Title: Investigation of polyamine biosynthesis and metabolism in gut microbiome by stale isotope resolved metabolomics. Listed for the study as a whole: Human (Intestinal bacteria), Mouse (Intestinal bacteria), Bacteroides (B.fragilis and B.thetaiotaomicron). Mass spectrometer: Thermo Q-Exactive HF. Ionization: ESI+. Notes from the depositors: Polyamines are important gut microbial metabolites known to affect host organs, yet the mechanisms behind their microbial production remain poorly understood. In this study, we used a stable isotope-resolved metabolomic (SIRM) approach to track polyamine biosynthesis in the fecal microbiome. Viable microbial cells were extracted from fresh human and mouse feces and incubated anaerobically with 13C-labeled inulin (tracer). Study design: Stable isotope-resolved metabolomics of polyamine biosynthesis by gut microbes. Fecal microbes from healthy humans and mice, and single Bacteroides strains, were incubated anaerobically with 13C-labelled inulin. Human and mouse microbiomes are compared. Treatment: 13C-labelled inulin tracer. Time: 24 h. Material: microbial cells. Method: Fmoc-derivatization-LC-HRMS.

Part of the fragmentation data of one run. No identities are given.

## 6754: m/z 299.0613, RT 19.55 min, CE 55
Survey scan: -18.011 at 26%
m/z 73.0475: I = 42 / 75.0443: I = 5 / 91.0578: I = 100 / 93.0544: I = 5 / 202.7657: I = 4 / 227.0402: I = 9 / 266.9985: I = 33 / 267.9980: I = 46 / 268.9966: I = 56 / 283.0284: I = 36 / 284.0308: I = 30 / 285.0278: I = 45 / 286.0294: I = 5 / 299.0606: I = 23

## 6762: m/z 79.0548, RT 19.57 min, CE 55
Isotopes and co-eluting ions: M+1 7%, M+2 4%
m/z 50.0160: I = 1 / 51.0239: I = 4 / 53.0395: I = 35 / 55.0187: I = 2 / 61.0115: I = 4 / 62.0193: I = 1 / 63.9986: I = 13 / 72.9378: I = 2 / 77.0392: I = 5 / 79.0549: I = 100

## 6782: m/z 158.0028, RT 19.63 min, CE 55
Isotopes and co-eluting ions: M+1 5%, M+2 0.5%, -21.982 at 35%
m/z 55.9353: I = 20 / 60.9873: I = 3 / 71.9300: I = 2 / 72.9378: I = 10 / 78.9976: I = 27 / 90.9481: I = 3 / 95.0494: I = 3 / 97.0080: I = 100 / 106.9922: I = 20 / 107.9507: I = 2 / 120.0237: I = 3 / 125.0026: I = 46 / 128.9511: I = 3 / 146.9611: I = 2

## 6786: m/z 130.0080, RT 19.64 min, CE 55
m/z 55.9353: I = 2 / 71.9300: I = 3 / 86.0970: I = 3 / 88.1126: I = 100 / 97.0080: I = 6

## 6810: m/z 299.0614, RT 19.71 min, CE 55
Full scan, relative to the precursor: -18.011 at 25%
m/z 73.0475: I = 43 / 91.0577: I = 100 / 92.0568: I = 5 / 93.0549: I = 5 / 225.0432: I = 12 / 226.0432: I = 7 / 227.0398: I = 7 / 266.9980: I = 46 / 267.9986: I = 44 / 268.9957: I = 46 / 283.0301: I = 38 / 284.0297: I = 30 / 285.0281: I = 33 / 299.0618: I = 18

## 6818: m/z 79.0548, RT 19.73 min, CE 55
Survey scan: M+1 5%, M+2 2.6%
m/z 50.0160: I = 1 / 51.0238: I = 4 / 53.0394: I = 34 / 54.0427: I = 1 / 55.0186: I = 2 / 61.0114: I = 4 / 62.0194: I = 1 / 63.9985: I = 13 / 72.9377: I = 2 / 77.0392: I = 5 / 79.0548: I = 100

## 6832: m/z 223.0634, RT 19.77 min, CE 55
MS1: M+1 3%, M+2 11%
m/z 58.0661: I = 3 / 73.0439: I = 4 / 73.0474: I = 33 / 75.0267: I = 3 / 79.0544: I = 4 / 91.0581: I = 54 / 93.0702: I = 20 / 121.0643: I = 4 / 169.0345: I = 8 / 207.0329: I = 4 / 209.0112: I = 100 / 210.0123: I = 7 / 214.9860: I = 7

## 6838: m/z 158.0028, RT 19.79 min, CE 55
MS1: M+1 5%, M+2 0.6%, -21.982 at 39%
m/z 55.9353: I = 20 / 60.9873: I = 3 / 71.9300: I = 2 / 72.9378: I = 8 / 78.9976: I = 28 / 90.9479: I = 4 / 97.0080: I = 100 / 106.9922: I = 20 / 120.0240: I = 4 / 125.0025: I = 50 / 128.9506: I = 3 / 146.9614: I = 3

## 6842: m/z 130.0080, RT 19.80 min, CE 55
m/z 55.9353: I = 2 / 71.9300: I = 3 / 78.9977: I = 2 / 86.0968: I = 2 / 88.1126: I = 100 / 89.1159: I = 3 / 97.0080: I = 8

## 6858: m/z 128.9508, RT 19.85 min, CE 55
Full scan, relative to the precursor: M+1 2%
m/z 55.0551: I = 3 / 55.9352: I = 17 / 69.0706: I = 5 / 78.9976: I = 3 / 86.0969: I = 4 / 88.1125: I = 100 / 97.0080: I = 19 / 120.0236: I = 3 / 128.9506: I = 5

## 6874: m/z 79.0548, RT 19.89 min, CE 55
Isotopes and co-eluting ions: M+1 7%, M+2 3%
m/z 50.0160: I = 1 / 51.0238: I = 4 / 53.0395: I = 30 / 54.0427: I = 1 / 55.0187: I = 2 / 61.0114: I = 3 / 62.0192: I = 1 / 63.9985: I = 10 / 72.9377: I = 1 / 77.0392: I = 4 / 79.0548: I = 100

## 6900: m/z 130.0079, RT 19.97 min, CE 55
m/z 86.0969: I = 4 / 88.1125: I = 100 / 97.0080: I = 7

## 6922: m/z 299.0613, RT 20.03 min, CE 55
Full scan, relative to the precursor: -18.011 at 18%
m/z 73.0475: I = 21 / 91.0578: I = 100 / 92.0616: I = 7 / 93.0545: I = 7 / 225.0436: I = 6 / 226.0429: I = 9 / 227.0403: I = 9 / 266.9973: I = 42 / 267.9990: I = 46 / 268.9969: I = 78 / 283.0302: I = 24 / 284.0303: I = 37 / 285.0277: I = 44 / 299.0607: I = 20

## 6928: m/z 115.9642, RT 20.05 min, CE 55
m/z 55.0551: I = 18 / 57.9356: I = 11 / 59.0499: I = 9 / 69.0707: I = 3 / 73.9302: I = 3 / 74.9382: I = 40 / 75.0267: I = 27 / 81.0007: I = 3 / 88.0761: I = 4 / 92.9485: I = 19 / 93.0370: I = 100 / 97.0079: I = 8 / 110.9588: I = 3 / 115.9640: I = 5

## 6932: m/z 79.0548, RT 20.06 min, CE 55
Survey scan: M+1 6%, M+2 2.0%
m/z 50.0159: I = 1 / 51.0238: I = 3 / 53.0394: I = 30 / 54.0428: I = 1 / 55.0187: I = 1 / 57.9356: I = 4 / 59.9311: I = 1 / 61.0114: I = 1 / 63.9985: I = 5 / 74.9381: I = 4 / 76.9336: I = 1 / 77.0392: I = 4 / 79.0548: I = 100

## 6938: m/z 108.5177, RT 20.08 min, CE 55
m/z 58.8143: I = 10 / 63.1712: I = 11 / 67.0549: I = 14 / 77.0831: I = 12 / 80.0582: I = 100

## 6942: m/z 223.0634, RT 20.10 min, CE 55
m/z 73.0474: I = 26 / 79.0215: I = 6 / 91.0579: I = 100 / 93.0372: I = 7 / 93.0704: I = 8 / 114.0735: I = 6 / 132.9589: I = 6 / 151.0239: I = 6 / 169.0347: I = 24 / 171.0135: I = 8 / 207.0320: I = 9 / 209.0110: I = 42 / 210.0111: I = 7 / 214.9855: I = 15

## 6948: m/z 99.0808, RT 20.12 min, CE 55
m/z 62.9556: I = 89 / 81.0323: I = 100

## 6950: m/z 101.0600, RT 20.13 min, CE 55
m/z 51.5953: I = 80 / 57.7671: I = 82 / 58.0168: I = 80 / 59.7857: I = 95 / 63.6540: I = 78 / 68.4695: I = 79 / 90.0647: I = 100

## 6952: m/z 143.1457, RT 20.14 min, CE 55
m/z 63.0928: I = 79 / 80.9942: I = 85 / 112.9273: I = 85 / 141.1640: I = 100

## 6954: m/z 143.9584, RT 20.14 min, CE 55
m/z 54.2423: I = 91 / 75.0604: I = 99 / 99.5104: I = 95 / 102.0636: I = 93 / 121.1285: I = 100

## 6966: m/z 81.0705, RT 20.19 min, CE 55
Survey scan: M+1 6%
m/z 55.0415: I = 81 / 55.7825: I = 79 / 56.8926: I = 80 / 59.4292: I = 86 / 65.7886: I = 100 / 70.3779: I = 81

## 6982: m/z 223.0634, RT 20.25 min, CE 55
m/z 62.9902: I = 5 / 73.0474: I = 37 / 90.0038: I = 5 / 91.0580: I = 76 / 93.0702: I = 10 / 119.0975: I = 6 / 150.9762: I = 6 / 154.1265: I = 6 / 166.9721: I = 6 / 178.9711: I = 13 / 190.9997: I = 8 / 207.0300: I = 13 / 209.0111: I = 100 / 210.0112: I = 11

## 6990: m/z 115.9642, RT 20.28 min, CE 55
m/z 55.0551: I = 12 / 57.9356: I = 9 / 59.0499: I = 7 / 59.9310: I = 5 / 62.9905: I = 3 / 73.9304: I = 7 / 74.9381: I = 18 / 75.0267: I = 30 / 75.9258: I = 6 / 78.9976: I = 3 / 92.9485: I = 8 / 93.0370: I = 100 / 94.0359: I = 4 / 97.0079: I = 34

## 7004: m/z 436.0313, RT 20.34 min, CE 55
m/z 50.8715: I = 83 / 52.8663: I = 74 / 108.4017: I = 95 / 116.7061: I = 100 / 128.9498: I = 93 / 146.5835: I = 95 / 183.6137: I = 91 / 234.8475: I = 98

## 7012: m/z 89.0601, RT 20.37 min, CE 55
m/z 61.0292: I = 100 / 64.1487: I = 5

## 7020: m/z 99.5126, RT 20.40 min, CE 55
m/z 55.0551: I = 12 / 79.0549: I = 17 / 81.0704: I = 100

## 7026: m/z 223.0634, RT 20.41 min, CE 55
m/z 61.0851: I = 78 / 75.0733: I = 78 / 88.0915: I = 100 / 88.8799: I = 91

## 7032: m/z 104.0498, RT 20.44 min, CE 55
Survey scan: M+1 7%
m/z 51.7893: I = 80 / 54.1634: I = 99 / 98.5798: I = 100

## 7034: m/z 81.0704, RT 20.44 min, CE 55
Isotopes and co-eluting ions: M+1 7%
m/z 62.7905: I = 87 / 65.3036: I = 97 / 71.7003: I = 100 / 77.4311: I = 95
